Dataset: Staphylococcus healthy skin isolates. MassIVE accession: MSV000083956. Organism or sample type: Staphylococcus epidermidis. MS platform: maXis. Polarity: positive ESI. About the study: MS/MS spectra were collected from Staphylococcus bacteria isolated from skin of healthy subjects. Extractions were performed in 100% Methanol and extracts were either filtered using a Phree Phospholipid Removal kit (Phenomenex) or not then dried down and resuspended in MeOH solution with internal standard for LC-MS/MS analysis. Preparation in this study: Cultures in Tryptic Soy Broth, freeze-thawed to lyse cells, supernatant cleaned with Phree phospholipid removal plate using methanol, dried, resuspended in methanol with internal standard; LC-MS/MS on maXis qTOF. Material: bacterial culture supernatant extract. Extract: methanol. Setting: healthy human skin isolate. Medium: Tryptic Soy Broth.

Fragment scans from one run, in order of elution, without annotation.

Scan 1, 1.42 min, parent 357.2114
mz	Height
86.0911	21
127.0870	19
129.0860	21
133.0590	27
147.0711	29
148.0615	38
155.0809	23
169.0923	24
173.0899	34
183.1124	46
183.1519	42
184.1326	18
189.1224	21
197.1239	16
199.1106	16
209.0862	24
211.0933	16
224.0722	17
227.1044	21
229.1160	23
235.1503	17
242.1533	17
245.1169	18
268.1666	31
284.1592	17
339.2022	18
340.1826	17
357.2132	100

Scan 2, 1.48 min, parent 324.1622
mz	Height
110.0711	7
163.1217	5
166.0537	10
173.1275	5
178.0963	5
181.0688	4
183.1487	17
184.1425	4
200.1312	6
200.1520	6
201.1082	4
211.1017	5
212.1054	10
213.0853	19
227.1194	4
229.1526	25
230.1448	4
231.1494	5
250.1217	5
251.0930	7
255.1137	6
269.1662	4
271.1468	20
272.1346	100
292.1435	8
301.1543	27
305.1500	5
318.1041	6

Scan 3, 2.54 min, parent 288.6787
mz	Height
86.0966	3
110.0712	41
111.0737	5
116.0704	100
117.0737	7
138.0658	2
178.1326	14
183.1478	4
206.1299	4
211.1430	2
217.1470	2
223.1545	33
224.1597	4
251.1487	43
252.1525	9

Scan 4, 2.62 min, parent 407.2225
mz	Height
116.0720	19
147.0766	13
159.0780	15
166.0895	12
183.1073	9
183.1480	19
187.0654	13
189.1256	9
195.1166	9
197.1294	20
211.1417	21
215.1403	19
217.1188	100
218.1234	11
241.1191	11
243.1345	19
244.1127	12
244.1306	20
251.1395	8
262.1417	8
284.1293	11
286.1395	30
294.1511	8
294.1848	10
310.2135	9
312.1826	22
359.1923	16
383.1871	11

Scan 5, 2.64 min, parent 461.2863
mz	Height
110.0705	21
120.0715	4
148.0610	4
150.0549	5
178.1317	13
183.1483	11
186.1216	6
197.1252	6
201.1241	4
205.1009	8
206.1132	4
213.1647	4
215.1411	8
219.0982	3
223.1546	38
224.1511	4
229.1543	100
230.1558	13
245.1292	6
251.1503	58
252.1547	7
263.1345	9
265.1534	5
330.1913	3
348.2033	4
360.1945	4
459.2649	12
461.2874	100

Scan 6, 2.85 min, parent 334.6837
mz	Height
86.0814	3
86.0967	7
116.0669	2
130.0480	3
132.1049	4
139.0833	2
156.0999	3
157.1079	2
167.0833	9
174.1263	2
183.1136	3
183.1405	2
184.0627	2
184.1087	12
195.0758	6
201.1229	100
202.1250	8
212.1020	31
213.1012	2
229.1232	16
229.1547	50
230.1597	6
239.1398	4
264.1239	3
265.1406	2
267.1324	3
309.1474	5
326.1695	4

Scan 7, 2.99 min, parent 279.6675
mz	Height
92.0535	3
120.0808	100
121.0834	7
143.1496	4
155.1529	2
166.0852	87
167.0918	12
167.1174	21
169.1327	3
171.1497	74
172.1414	4
178.1126	3
180.1219	2
182.1164	19
183.1302	12
195.1106	7
197.1189	6
197.1401	4
198.1309	4
199.1405	60
200.1394	9
201.1195	5
204.1255	3
213.1296	3
261.1636	4
263.1377	24
264.1419	8
266.1853	3

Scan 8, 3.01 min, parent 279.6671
mz	Height
98.0595	11
120.0280	9
120.0806	100
121.0508	8
149.0674	7
155.1224	6
166.0866	97
167.0711	7
167.1218	20
169.1386	12
170.1350	9
171.1131	7
171.1472	56
181.1030	7
182.1224	16
183.1322	24
199.1438	42
200.1422	7
201.1190	8
202.1195	15
219.0163	9
229.1289	8
232.0190	6
239.0590	9
263.1326	22
263.2139	8
264.1447	14
278.0858	8

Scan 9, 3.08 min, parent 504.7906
mz	Height
86.0978	2
101.0717	3
116.0724	3
167.0810	2
197.1285	3
203.1205	3
204.1368	4
213.0872	5
215.1385	8
226.1172	12
229.1539	31
230.0582	3
230.1140	100
231.1168	10
245.1263	5
249.1565	4
263.1369	2
277.1562	3
289.1545	2
307.1764	4
325.1926	3
339.2047	11
360.1923	2
371.1899	3
390.2370	3
451.2224	2
468.2498	6
503.2878	14

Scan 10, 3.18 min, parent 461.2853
mz	Height
86.0986	10
110.0712	27
116.0714	27
118.0826	11
157.1352	10
169.1369	13
189.1169	9
197.1259	15
199.1039	10
200.1424	13
205.0992	11
215.1321	10
217.1187	11
217.1336	9
223.1520	23
227.1052	11
229.0933	10
229.1545	100
230.1060	10
230.1550	20
244.1363	13
245.1128	34
251.1482	24
252.1493	10
263.1298	12
301.1503	26
342.1855	14
461.2854	72

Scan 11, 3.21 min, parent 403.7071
mz	Height
116.0700	28
120.0809	15
132.0988	10
148.0606	8
166.0858	5
169.0982	7
199.0732	7
199.1470	5
202.1210	5
217.1311	11
218.1255	8
219.1154	5
223.1610	6
227.0923	5
227.1538	5
229.1550	8
230.1557	7
245.1119	100
246.1210	7
247.1462	27
288.1705	6
296.1600	5
297.2248	5
316.1642	10
318.1933	12
332.2032	5
392.1863	5
401.1801	7

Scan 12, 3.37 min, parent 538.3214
mz	Height
86.0977	5
116.0713	16
132.0975	10
169.1330	9
185.1305	6
186.1263	8
195.1116	6
197.1233	5
215.0666	5
215.0965	7
215.1366	100
216.1405	14
228.1315	5
229.1517	37
230.1109	11
230.1528	7
244.1131	6
279.1396	5
299.2219	5
308.1618	5
310.0992	5
310.2193	5
316.1877	6
328.2206	10
409.2460	6
428.2227	5
536.2849	5
538.3276	15

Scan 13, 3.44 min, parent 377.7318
mz	Height
84.0373	5
116.0686	19
120.0791	9
155.0859	5
169.1311	12
180.1461	5
183.1459	16
195.1490	10
197.1254	19
209.1294	5
217.1341	6
217.1658	5
223.1458	9
225.1687	5
229.1246	10
229.1537	100
230.1587	11
237.1698	10
238.1793	5
245.1259	9
261.1252	5
263.1363	16
265.1672	10
282.1870	22
290.1372	24
291.1320	11
296.1915	17
360.2009	8

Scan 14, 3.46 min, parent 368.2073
mz	Height
116.0692	100
117.0700	8
120.0812	15
136.0735	13
152.0820	8
185.1652	18
197.1032	9
203.0763	6
213.1518	8
217.1344	21
223.1385	7
229.1545	37
230.1519	10
233.1228	6
233.1565	7
234.1428	5
235.1472	5
245.1393	6
249.1275	5
263.1414	7
265.1663	6
275.1458	7
278.0962	5
293.1604	6
315.2141	7
350.1231	5
358.2110	6
360.1907	6

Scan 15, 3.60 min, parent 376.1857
mz	Height
112.0853	18
116.0678	33
130.0634	26
147.0652	17
167.0687	24
168.1025	46
169.1367	41
182.0460	17
183.1159	23
184.1345	17
185.0900	17
196.0674	17
198.1309	21
221.1122	24
227.1608	18
229.1280	21
229.1544	57
244.1284	24
245.1133	17
245.1507	56
246.1200	18
262.1448	22
263.1402	35
273.1290	21
275.1845	21
286.1728	19
291.1305	18
376.1895	100

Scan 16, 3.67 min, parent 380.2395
mz	Height
120.0831	6
130.0656	6
139.0490	6
141.0972	6
162.1095	7
171.1047	7
176.0797	7
180.1102	100
183.1451	16
193.0709	6
199.1456	6
217.1402	7
226.0859	7
227.0969	6
229.1518	48
230.1547	6
249.1463	7
251.1504	6
261.1254	7
293.1256	6
293.1978	28
294.1966	13
305.1606	9
321.1847	20
322.1781	17
334.1858	7
344.1755	9
360.1508	6

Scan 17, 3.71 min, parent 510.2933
mz	Height
116.0716	24
123.0929	5
183.1467	6
210.0891	5
217.1223	5
229.1556	20
230.1181	5
233.1649	5
235.1461	5
244.1247	5
245.1178	16
263.1417	5
282.1443	100
283.1480	15
284.1201	5
305.1300	5
317.1594	6
326.2136	6
342.1832	6
344.2092	5
346.1582	5
367.2308	5
386.2057	5
395.2270	72
396.2313	20
397.2383	10
410.2174	7
510.2872	16

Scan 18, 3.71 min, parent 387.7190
mz	Height
86.0925	7
116.0669	9
150.0563	6
167.1207	7
173.1307	8
186.0909	6
187.1044	7
188.1097	10
203.1057	15
215.1189	10
229.1569	100
230.1569	25
245.1403	17
245.1684	6
250.1281	9
257.1831	7
276.1400	7
281.2091	9
282.1404	6
285.1361	10
297.1541	6
302.1726	13
310.0533	6
340.2212	6
342.2042	6
359.2322	8
362.1940	6
386.1899	20

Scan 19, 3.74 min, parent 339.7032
mz	Height
86.0983	6
105.0355	6
116.0147	2
116.0474	6
116.0713	100
118.0779	3
185.1038	10
189.0724	3
195.0917	6
212.0592	4
212.1177	71
213.0904	3
213.1193	20
223.0859	9
224.0917	3
229.1547	3
234.1264	2
239.1413	3
240.1079	7
241.1064	3
244.1339	5
268.0660	3
280.1793	10
308.1805	2
325.1411	3
325.2023	28
326.1902	5
327.2198	2

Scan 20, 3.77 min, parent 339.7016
mz	Height
116.0481	10
116.0686	100
117.0624	12
118.0778	14
121.0585	14
158.1000	17
167.0757	22
171.1188	10
172.0221	14
183.0939	23
184.1536	19
185.0961	16
185.1101	14
186.1185	17
195.0930	18
197.0441	13
198.0960	16
209.1705	11
211.1251	13
212.1194	98
212.9882	10
213.0840	14
220.1043	11
233.1256	10
309.1827	11
322.2007	14
325.1250	15
325.2015	60

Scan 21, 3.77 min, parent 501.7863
mz	Height
86.0955	30
116.0730	52
120.0822	11
172.1021	10
183.1430	15
185.1661	10
211.1499	17
213.1253	12
213.1624	30
226.1150	9
229.1567	100
230.0944	14
230.1530	14
243.1302	9
244.1319	25
245.0936	14
245.1254	20
245.1667	10
247.0708	14
251.1422	13
252.1393	10
263.1366	15
279.1682	10
313.1972	10
326.2036	16
383.2458	10
461.2807	10
485.2271	10

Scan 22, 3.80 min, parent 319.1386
mz	Height
108.0587	3
135.0657	2
144.0425	2
159.0625	2
163.0678	3
175.0620	2
176.0913	3
185.1323	2
186.1037	3
188.0750	2
192.0622	2
203.0754	2
204.1143	2
205.0779	2
207.1330	2
218.1157	3
231.1222	29
232.1242	5
233.1055	2
233.1539	4
273.1380	2
277.0783	2
277.1256	35
278.1250	6
292.1105	2
304.1715	2
310.1251	2
319.1389	100

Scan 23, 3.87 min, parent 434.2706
mz	Height
86.1012	11
116.0736	12
120.0833	10
132.1013	27
169.1313	37
197.1274	87
198.1320	8
217.1333	21
229.1585	20
230.1150	13
279.1352	8
279.1700	12
294.1729	12
295.1721	10
295.2197	9
296.1945	100
297.1977	13
312.1178	8
324.1867	9
342.1754	20
365.2624	9
367.2517	14
367.2792	12
376.2303	18
393.2468	13
394.2508	8
395.2641	54
396.2379	12

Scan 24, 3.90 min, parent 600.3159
mz	Height
116.0721	38
169.1294	11
183.1498	29
197.1277	17
211.1464	27
213.1646	11
215.1390	12
229.1559	46
230.1094	58
230.1620	20
244.1275	17
245.1416	12
247.1207	97
248.1195	26
263.1349	20
275.0598	10
275.1120	98
276.1132	17
326.2097	49
327.2040	12
360.1938	46
361.1917	15
372.1675	61
373.1652	17
485.2478	100
486.2527	24
598.3406	12
600.3164	71

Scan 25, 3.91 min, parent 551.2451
mz	Height
116.0665	40
118.0889	14
211.1539	15
215.1333	29
227.1053	17
229.1514	74
230.1134	59
230.1603	20
231.1144	30
241.1823	15
244.1217	31
245.1321	18
246.1095	19
251.1505	22
252.1373	16
308.1360	16
326.1714	20
326.2055	100
328.1546	14
358.2072	14
360.1825	15
390.2368	13
420.1519	21
434.1514	15
438.1613	21
473.2754	18
474.2865	13
507.2717	17

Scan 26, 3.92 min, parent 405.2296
mz	Height
84.0433	7
101.0688	9
130.0654	9
147.0792	8
158.0566	23
187.0861	11
197.1304	11
211.1378	9
211.1795	8
212.1096	8
223.1453	14
227.0965	11
227.1177	14
229.1093	12
229.1319	32
231.1199	8
239.1355	10
239.1793	15
243.1441	38
244.1274	100
245.1339	11
314.2247	10
324.2080	34
342.2134	21
343.1859	10
370.2129	13
371.1782	8
391.2682	8

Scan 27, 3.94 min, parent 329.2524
mz	Height
113.0579	5
115.0886	7
147.0531	6
158.0928	9
159.0909	5
169.0990	6
172.1724	4
175.0456	4
175.0941	4
175.1168	17
176.1089	4
185.0652	6
185.1664	4
213.1611	2
229.1198	5
231.9081	4
242.9982	2
245.0909	3
245.1382	4
269.2177	3
270.1967	3
271.2156	10
294.1884	4
312.0911	6
312.2230	17
314.0653	3
321.1945	3
329.2496	100

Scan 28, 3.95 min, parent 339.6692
mz	Height
116.0421	12
116.0697	96
125.0458	12
132.0935	9
164.0687	12
183.1480	8
197.0905	9
212.0507	11
214.0701	9
224.0744	10
229.1075	11
231.1150	11
238.1747	8
240.0499	17
241.0824	8
253.1599	9
254.0992	10
257.0795	9
258.0583	49
259.0642	11
284.0558	9
309.0988	10
317.2119	8
323.1774	8
324.9921	9
325.1422	100
326.1457	30
330.2265	10

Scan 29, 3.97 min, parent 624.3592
mz	Height
183.1506	2
211.1376	2
229.1509	39
229.9211	2
230.1103	3
230.1596	5
239.1423	2
245.9395	3
246.9172	3
247.9344	2
248.9107	2
267.9356	3
269.9369	3
283.1311	11
289.9428	4
311.9459	4
331.9478	3
349.9673	4
393.9744	3
413.9707	2
415.9688	5
455.9848	3
475.9943	4
477.9889	4
540.0069	9
558.0134	5
622.0292	100
624.3567	5

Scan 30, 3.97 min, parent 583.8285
mz	Height
116.0701	15
195.1109	36
199.1046	24
211.1425	16
213.1578	28
217.1329	27
227.1013	81
229.1550	58
230.1107	18
241.1586	30
242.1432	29
245.1040	16
245.1293	28
246.1129	21
263.1353	35
326.2060	20
339.1882	16
342.1862	24
344.1750	56
346.2000	22
360.1319	18
360.1902	100
361.1846	15
421.1331	15
427.2808	19
455.2375	25
456.2511	15
555.3357	16

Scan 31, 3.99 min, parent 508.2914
mz	Height
116.0686	8
166.0871	7
209.1362	8
220.0948	10
225.1044	7
229.1540	26
230.0537	7
236.1192	15
237.1301	13
249.1371	9
252.1491	100
253.1502	50
254.1610	12
255.1231	16
266.1616	7
279.1686	9
283.1130	10
308.1796	7
309.0336	7
326.2074	8
364.1931	8
365.2346	8
383.2384	9
395.6862	7
412.2407	8
425.1938	8
506.3005	9
508.2900	84

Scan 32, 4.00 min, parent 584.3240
mz	Height
112.0838	11
116.0725	27
164.0461	11
183.1494	57
211.1423	35
223.1094	15
229.1563	39
230.1553	13
231.1252	78
232.1267	25
241.1582	11
242.1448	15
259.1157	96
260.1206	13
286.1974	11
326.2051	100
327.2003	19
328.2134	22
344.1724	25
356.1671	22
357.1762	15
360.1465	11
360.1878	40
398.2256	14
469.2496	52
470.2509	23
582.1469	11
584.3278	38

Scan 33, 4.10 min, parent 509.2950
mz	Height
87.0569	8
116.0681	23
155.0762	8
157.0667	8
183.1534	16
184.1455	13
197.0560	9
227.1201	9
229.1553	60
230.1525	18
238.1258	11
252.1538	9
261.0896	9
261.1088	8
281.1519	100
282.1542	28
283.1132	9
294.1898	8
296.0767	10
304.0929	8
326.2062	9
329.1842	8
342.1807	8
366.2363	19
394.2343	97
395.2249	26
411.1444	8
509.2979	17

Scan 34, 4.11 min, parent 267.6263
mz	Height
101.0900	7
105.9730	17
110.0664	23
125.1055	20
166.0181	17
166.0585	18
167.0636	72
168.0591	31
169.0746	20
178.1396	13
185.0065	19
185.0703	100
186.0697	6
190.8566	13
212.0855	16
213.0563	10
213.0767	22
223.1756	7
227.1191	33
231.1384	13
233.2262	15
234.1241	26
250.9678	18
253.1272	15
262.1518	16
266.1134	24

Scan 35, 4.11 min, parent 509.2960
mz	Height
116.0736	29
146.0519	12
147.0704	12
195.1083	13
198.1343	21
211.1336	12
213.0824	13
215.1425	23
216.0989	15
229.1575	37
237.1330	12
240.1100	12
245.1120	18
264.0648	14
271.1073	15
280.2064	12
281.1583	100
282.1467	40
306.1093	11
326.2049	33
360.1851	14
383.1580	12
394.2270	72
395.2292	28
402.2238	12
412.3239	12
418.1365	15
425.2503	14

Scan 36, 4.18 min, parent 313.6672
mz	Height
86.0987	8
116.0702	72
117.0714	13
125.0834	8
125.0947	7
126.0920	9
149.0974	7
151.0945	6
151.1081	7
160.0536	16
161.0474	6
169.1318	7
171.1127	6
174.1213	6
181.0830	7
188.0490	19
189.1214	7
200.1680	10
201.1811	13
206.0301	7
206.0583	31
206.1272	7
245.1298	7
273.0881	7
273.1323	100
274.1399	19
301.0150	7
301.1275	71

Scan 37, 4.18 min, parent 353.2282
mz	Height
116.0638	6
134.0762	5
149.0238	11
162.9318	2
179.1197	8
183.1193	9
206.0924	2
213.1411	6
229.1560	9
252.1594	8
253.2815	6
260.1253	3
271.0942	6
273.1233	3
279.1174	5
296.2016	7
323.1747	6
324.0782	5
325.0912	4
326.0763	6
335.2291	5
351.2146	10
353.2293	100

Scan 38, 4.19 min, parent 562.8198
mz	Height
116.0741	25
118.0851	21
120.0732	16
132.1019	14
167.1202	14
171.1506	62
199.1401	42
200.1504	22
217.1322	25
220.1113	17
220.1540	17
229.1526	97
230.1138	24
230.1662	54
231.1626	14
245.1228	30
247.1004	16
297.0260	14
314.1836	30
342.1719	22
344.1821	100
345.1875	23
356.1639	13
358.2084	19
397.2871	16
427.2688	40
472.2602	16
560.2792	16

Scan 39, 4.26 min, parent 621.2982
mz	Height
116.0727	39
215.1414	21
227.9296	23
228.9084	24
229.1545	46
235.1150	23
247.9325	26
247.9741	19
267.9419	43
269.9297	26
274.9308	24
289.9416	30
291.9324	20
326.2157	22
331.9526	35
359.1609	47
373.9615	19
393.9726	49
415.9777	23
457.9873	27
475.9918	22
506.2289	55
540.0033	100
557.9758	18
558.0154	22
619.2844	21
619.3524	20
621.2985	30

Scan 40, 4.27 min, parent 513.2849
mz	Height
86.0983	26
116.0734	19
118.0876	22
120.0833	46
147.0720	18
160.1214	24
171.1539	41
183.1452	22
199.1488	45
206.1195	20
213.0609	19
215.1353	67
225.1390	20
229.1464	65
231.1274	26
238.0829	18
239.1563	17
244.1294	18
245.1129	100
247.1352	27
266.1376	20
273.1931	43
301.1846	35
303.1416	28
342.1818	27
385.2178	19
455.2850	18
468.1816	26

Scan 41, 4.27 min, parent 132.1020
mz	Height
86.0885	13
127.0074	4
132.1038	100

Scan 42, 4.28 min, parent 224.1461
mz	Height
201.0912	12
201.1297	100
202.1245	15

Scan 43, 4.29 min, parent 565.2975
mz	Height
116.0672	23
168.1220	26
171.1504	66
172.1160	17
190.1223	19
193.0930	22
199.1452	25
213.0775	24
217.1305	22
221.0941	33
221.1304	19
222.1012	19
227.0941	43
229.1289	19
229.1602	59
230.1109	100
231.1145	18
242.1461	21
245.1133	38
329.2178	22
337.1572	18
342.1918	20
344.1418	19
344.1871	47
345.1840	36
402.1830	21
448.2579	19
563.2604	19

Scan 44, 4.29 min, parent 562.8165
mz	Height
104.0474	26
116.0663	39
118.0870	25
126.0497	32
155.9153	35
169.1001	29
193.1003	35
195.1062	25
199.1091	48
199.1326	30
199.1578	26
203.1035	26
205.1362	26
217.1335	37
221.0859	52
226.1146	28
229.1295	59
230.1128	82
244.1305	30
245.1247	52
268.0713	28
277.1811	24
286.1022	33
287.1904	34
295.1228	26
320.1004	27
342.1711	32
344.1777	100

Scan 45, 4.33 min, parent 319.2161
mz	Height
84.0449	35
99.0773	41
105.0576	11
151.1208	37
166.0495	100
167.0532	43
185.8114	9
211.1720	43
226.1584	33
256.1850	30
274.1329	89
275.0666	27
317.1630	27
317.2215	20

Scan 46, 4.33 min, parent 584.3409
mz	Height
101.0683	10
111.0439	7
158.0584	9
169.0705	11
170.1498	7
211.1502	7
211.1776	23
215.1378	66
229.1493	28
230.1356	7
239.1795	24
243.1475	11
244.1498	13
257.1263	15
286.1356	7
324.1946	19
326.1744	7
342.2136	19
344.1785	9
346.1335	7
370.1855	11
370.2180	19
371.1913	8
423.2298	7
433.2351	7
440.2514	8
566.3378	19
584.3442	100

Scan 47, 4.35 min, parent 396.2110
mz	Height
86.0975	7
116.0661	6
153.0617	4
167.0792	4
181.0920	5
183.1537	15
198.0952	5
227.1691	4
229.0444	4
229.1538	100
230.1594	13
231.1341	12
240.0603	5
250.0047	5
257.0692	5
258.0710	9
259.0602	6
259.1684	7
260.1302	8
269.0681	5
271.1431	5
325.1387	37
330.1583	5
351.2085	6
353.0738	5
353.1380	36
354.1432	16
394.1711	7

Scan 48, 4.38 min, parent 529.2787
mz	Height
86.0853	5
116.0761	5
127.0841	5
188.0494	13
198.1196	4
200.0703	9
206.0572	17
208.0583	4
211.1463	6
224.0816	5
227.1180	9
229.1535	100
230.1577	32
241.0685	5
244.1337	9
255.1101	4
273.1292	16
288.1028	5
300.1059	5
301.1239	5
306.2025	5
334.1132	5
343.1428	5
375.1990	5
449.2306	6
498.0868	5
515.2484	6
526.3120	5

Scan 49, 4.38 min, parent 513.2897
mz	Height
87.0515	28
116.0706	88
144.0409	25
173.1370	26
199.1393	25
206.0508	30
212.1332	23
227.1061	26
229.1559	60
244.1298	38
245.1141	100
246.1154	25
255.1144	23
266.1342	24
267.1308	25
273.1323	40
274.1375	25
283.1093	25
295.1636	31
297.1387	23
299.1617	30
358.2089	39
380.1644	24
396.1661	23
398.1960	35
402.1336	31
483.2273	25
488.1629	23

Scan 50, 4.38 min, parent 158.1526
mz	Height
102.0904	11
158.1525	100

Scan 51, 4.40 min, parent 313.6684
mz	Height
86.0937	6
116.0707	100
117.0697	4
136.0521	3
183.0919	3
183.1464	10
188.0476	11
200.1640	2
203.1292	2
205.0760	11
206.0080	3
206.0545	30
207.0499	5
211.1425	4
212.1533	3
217.0686	4
231.0452	2
231.1001	3
231.1240	10
232.1296	4
259.1245	2
272.1596	2
273.1345	86
274.1357	15
275.1401	2
296.1193	3
301.1268	41
302.1322	5
